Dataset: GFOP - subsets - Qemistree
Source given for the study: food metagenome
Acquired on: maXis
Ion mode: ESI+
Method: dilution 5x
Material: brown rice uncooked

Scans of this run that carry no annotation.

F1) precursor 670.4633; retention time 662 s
         m/e       Height
=========================
    311.2968           16
    312.3002            4
    667.4053           12
    668.3895            4
    670.4618          100

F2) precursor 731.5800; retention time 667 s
         m/e       Height
=========================
    184.0733           28
    197.1870            2
    265.1790            6
    293.2099           18
    294.2091            3
    439.3773            7
    467.4123            2
    503.3730            6
    504.3821            2
    509.4133            2
    510.4243            2
    531.4030            7
    532.4027            4
    728.4652            2
    728.5025            2
    731.5782          100

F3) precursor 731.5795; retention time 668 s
         m/e       Height
=========================
    109.1008            2
    183.1754            2
    184.0736           30
    265.1787           11
    266.1793            2
    293.2078           11
    294.2097            1
    311.2241            2
    439.3659            2
    439.3890            2
    461.3582            3
    462.3645            2
    467.4081            3
    489.3847            2
    503.3793            4
    504.3763            2
    509.4212            2
    531.4008            8
    532.4012            2
    731.5837          100

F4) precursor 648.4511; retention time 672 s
         m/e       Height
=========================
    264.2674            7
    311.2969            8
    425.3612           12
    447.3485            8
    608.4149           11
    648.4504          100

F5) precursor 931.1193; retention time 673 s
         m/e       Height
=========================
    145.0862            2
    157.1261            2
    200.1215            2
    417.2453            2
    475.2864            4
    534.3361            2
    591.3720            4
    649.4034            2
    707.4624            4
    708.4534            2
    765.4897            4
    766.5002            2
    823.5292            3
    881.5933            2
    928.1320            2
    928.6349            3
    929.1589            2
    931.1236          100

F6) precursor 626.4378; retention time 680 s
         m/e       Height
=========================
    456.9861            5
    478.9875            8
    541.0106           14
    559.0231           10
    622.0257            4
    623.0333          100
    623.3879            9
    624.0347           21
    626.4333           23

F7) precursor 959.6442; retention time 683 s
         m/e       Height
=========================
    117.0904            3
    307.2629            3
    475.2918            4
    533.3436            4
    649.4092            4
    707.4416            4
    765.4902            5
    823.5287            3
    903.7435            7
    904.7548            4
    905.7495            3
    957.1442            3
    957.6703           10
    959.6400          100

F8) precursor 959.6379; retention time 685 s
         m/e       Height
=========================
     87.0442            4
    157.1248            3
    475.2900            7
    707.4479            5
    765.4901            5
    903.7416            7
    904.7385            3
    957.6536            6
    959.6415          100

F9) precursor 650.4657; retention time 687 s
         m/e       Height
=========================
    264.2732            6
    282.2803            6
    311.2877            8
    647.4305           28
    647.7545           24
    648.0877           42
    648.4297           17
    648.5289            9
    648.7613            9
    650.4669          100

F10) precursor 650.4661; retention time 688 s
         m/e       Height
=========================
    264.2713           11
    311.2994            7
    647.4226           36
    647.5117            5
    647.7582           30
    648.0895           12
    648.4250           11
    650.4647          100

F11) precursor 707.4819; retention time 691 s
         m/e       Height
=========================
     90.9770            4
    184.0751            6
    495.2642            5
    639.4951          100
    640.4969           35
    641.5019           12
    663.4532            4
    705.4891            5
    705.8001            3

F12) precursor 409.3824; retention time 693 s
         m/e       Height
=========================
     81.0722           37
     95.0871           45
    107.0852           58
    109.1026           64
    121.0998           39
    123.1163           31
    133.0990           34
    135.1161           78
    145.1024           27
    147.1174           64
    149.1337           59
    177.1604           33
    191.1797           55
    203.1779          100
    205.1955           50
    409.3846           49

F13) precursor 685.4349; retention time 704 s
         m/e       Height
=========================
    685.4352          100

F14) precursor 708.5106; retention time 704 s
         m/e       Height
=========================
    184.0778            2
    439.2051           11
    440.2145            4
    495.2646           66
    496.2689           23
    497.2729            4
    551.3276           97
    552.3318           35
    553.3401            5
    607.3906          100
    608.3951           45
    609.3959           11
    663.4532           79
    664.3596            3
    664.4576           52
    665.4574            8
    666.4617            3
    705.4683            2
    708.5103            4

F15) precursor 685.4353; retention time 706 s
         m/e       Height
=========================
    685.4350          100

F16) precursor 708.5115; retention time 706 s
         m/e       Height
=========================
    439.2032           15
    440.2058            5
    495.2648           66
    496.2702           25
    497.2708            4
    551.3278           94
    552.3336           33
    553.3344            7
    607.3909          100
    608.3934           47
    609.3974            7
    663.4536           85
    664.4559           41
    665.4620            8
    708.5114            4

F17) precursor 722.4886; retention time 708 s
         m/e       Height
=========================
    495.2659            8
    496.2701            3
    551.3272           11
    552.3292            4
    607.3913           11
    608.3932            4
    663.4519            7
    664.4581            4
    685.4353          100
    686.4388           31
    687.4420            2

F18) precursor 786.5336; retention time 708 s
         m/e       Height
=========================
    105.0702            2
    122.0967            5
    123.0911            9
    124.0871          100
    125.0836           18
    126.0851            4
    127.0875            7
    128.1065            7
    495.2677            9
    551.3302            7
    552.3329            3
    607.3889           11
    608.3949            5
    663.4505           12
    664.4540            4

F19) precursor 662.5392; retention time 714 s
         m/e       Height
=========================
     95.0865            6
    183.1750           16
    411.3427           16
    433.3279            9
    439.3767           60
    440.3828           23
    461.3571           34
    462.3619           10
    467.4115           10
    468.4095            5
    489.3945            7
    495.2652            8
    496.2629            4
    551.3268            6
    662.5416          100

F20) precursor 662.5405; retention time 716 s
         m/e       Height
=========================
     81.0711            3
     85.1032            3
     95.0874            8
    109.1024            6
    155.1454            2
    183.1729           23
    383.3130            6
    405.2896            3
    411.3478           13
    412.3438            3
    433.3253           11
    439.3771           70
    440.3811           12
    441.3793            4
    461.3587           30
    462.3602            8
    467.4070            8
    468.4143            3
    489.3891            7
    495.2672            6
    517.4222            2
    551.3293            3
    552.3332            2
    607.3870            4
    662.5413          100

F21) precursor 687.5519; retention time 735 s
         m/e       Height
=========================
    183.1759            4
    383.3123           13
    405.2997            5
    465.3927            7
    521.4561           10
    522.4647            4
    543.4358            7
    685.4326           16
    687.5540          100

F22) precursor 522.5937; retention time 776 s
         m/e       Height
=========================
    520.5728            8
    522.5952          100

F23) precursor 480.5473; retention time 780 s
         m/e       Height
=========================
    256.2634            6
    478.5435            2
    480.5501          100
